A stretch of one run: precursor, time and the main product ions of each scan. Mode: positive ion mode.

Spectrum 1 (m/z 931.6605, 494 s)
strong (>30%): 929.682 305.102 871.622 928.678 323.116 759.501 259.096 872.628 927.673 644.408

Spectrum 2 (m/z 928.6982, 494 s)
strong (>30%): 926.667 323.114 759.498 871.618 644.411 868.659
medium (5-30%): 756.537 259.098 532.289 647.373

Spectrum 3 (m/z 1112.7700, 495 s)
strong (>30%): 398.202 380.185 444.196 352.192 334.177 1053.734 880.580 1052.724 370.195 426.189

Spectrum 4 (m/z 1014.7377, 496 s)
strong (>30%): 349.133 303.120 954.688 671.423 1012.701 314.170 782.550 670.422 955.691 842.563

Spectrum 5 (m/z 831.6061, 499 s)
strong (>30%): 719.468 607.344 720.469
medium (5-30%): 495.220 608.349 533.270 267.085 477.211 589.330 285.100

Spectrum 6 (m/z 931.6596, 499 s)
strong (>30%): 931.646 928.679 323.114 929.683 305.104 871.622 259.097
medium (5-30%): 872.631 759.498 756.533

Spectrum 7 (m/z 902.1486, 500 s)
strong (>30%): 831.590 832.597
medium (5-30%): 833.598 899.660 834.617 430.912 498.886 218.106 381.168 860.832

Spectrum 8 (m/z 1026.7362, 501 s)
strong (>30%): 418.183 966.699 794.549 682.426 967.698 854.571 906.668 570.296 372.184 326.176

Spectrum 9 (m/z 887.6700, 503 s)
strong (>30%): 775.524 663.404 776.540
medium (5-30%): 551.278 664.398 533.274 777.539 885.664 477.210 158.966

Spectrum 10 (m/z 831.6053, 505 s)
strong (>30%): 719.468 720.464 607.340
medium (5-30%): 721.470 608.343 589.329 495.215 663.404 549.334 773.583

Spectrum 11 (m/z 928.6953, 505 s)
strong (>30%): 323.111 871.621 305.104 868.657 872.624 759.502 362.160 259.096 756.540
medium (5-30%): 699.480

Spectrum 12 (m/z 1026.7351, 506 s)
strong (>30%): 418.186 966.687 794.546 854.570 682.427 326.174 967.693 400.177 570.295 336.158

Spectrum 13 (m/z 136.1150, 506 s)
strong (>30%): 136.113 121.089
medium (5-30%): 120.078 122.090 134.101

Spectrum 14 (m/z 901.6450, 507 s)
strong (>30%): 831.590 833.609 832.599 899.656
medium (5-30%): 834.634 563.182 898.657

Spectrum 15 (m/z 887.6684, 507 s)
strong (>30%): 887.655 775.528
medium (5-30%): 663.403 776.537 551.283 533.270 719.468 664.407 645.403 773.547

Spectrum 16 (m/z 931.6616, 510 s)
strong (>30%): 323.113 871.625 928.681 305.102 929.685 287.093 259.099 277.106
medium (5-30%): 699.478 872.630

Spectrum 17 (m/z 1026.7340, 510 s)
strong (>30%): 1026.719 418.190
medium (5-30%): 682.431 794.549 966.695 795.562 326.177 570.300 354.173 967.701

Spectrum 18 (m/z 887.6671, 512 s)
strong (>30%): 887.656
medium (5-30%): 775.529 663.413 776.535 533.278 664.412 551.278 552.285 645.390 589.332

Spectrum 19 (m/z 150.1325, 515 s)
strong (>30%): 150.129 135.105
medium (5-30%): 134.096
weak (<5%): 136.107 120.081

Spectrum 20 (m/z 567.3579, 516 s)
strong (>30%): 565.423
medium (5-30%): 226.952 158.965
weak (<5%): 525.410 361.281 565.146

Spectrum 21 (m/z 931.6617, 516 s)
strong (>30%): 929.693 871.629 323.116 305.105 259.100 928.683 756.522 872.631 644.414 819.526

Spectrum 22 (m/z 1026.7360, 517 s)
strong (>30%): 1026.723 418.189 966.702
medium (5-30%): 308.161 967.711 794.552 906.672 372.185 326.177 854.568

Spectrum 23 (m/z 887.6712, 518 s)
strong (>30%): 663.398 775.533 776.536 551.278 533.262
medium (5-30%): 665.424 664.422 777.543 226.953 477.196

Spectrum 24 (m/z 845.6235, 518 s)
strong (>30%): 733.479 604.451 509.229 621.352 842.645 561.335 734.508 492.314 235.097 279.080

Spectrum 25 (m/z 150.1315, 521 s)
strong (>30%): 150.129 135.105
medium (5-30%): 134.097 136.107

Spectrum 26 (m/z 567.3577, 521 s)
strong (>30%): 565.420 377.241 439.704
medium (5-30%): 351.802

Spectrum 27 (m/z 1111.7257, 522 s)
strong (>30%): 567.350
medium (5-30%): 568.354 565.422 569.346
weak (<5%): 837.616 158.965 667.037 526.248 566.447

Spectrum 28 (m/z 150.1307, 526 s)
strong (>30%): 150.128 135.104
medium (5-30%): 134.098 136.109 120.080
weak (<5%): 137.107

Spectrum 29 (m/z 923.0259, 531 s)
strong (>30%): 677.977 789.987 565.963 678.993 319.945 433.942 321.940 359.950 567.957 599.714

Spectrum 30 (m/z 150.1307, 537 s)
strong (>30%): 150.129 135.106
medium (5-30%): 134.099 136.110

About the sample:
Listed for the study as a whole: unidentified soil organisms, unidentified plant colonizing microorganisms
Instrument: micrOTOF-Q II
Preparation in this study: Swabs soaked in ethyl acetate used to sample plant surfaces and soil; extracts analysed by LC-MS on a micrOTOF-Q II.
Material: leaf swab
Extract: ethyl acetate
Title: Tomato Plant 3D Swabs with controls
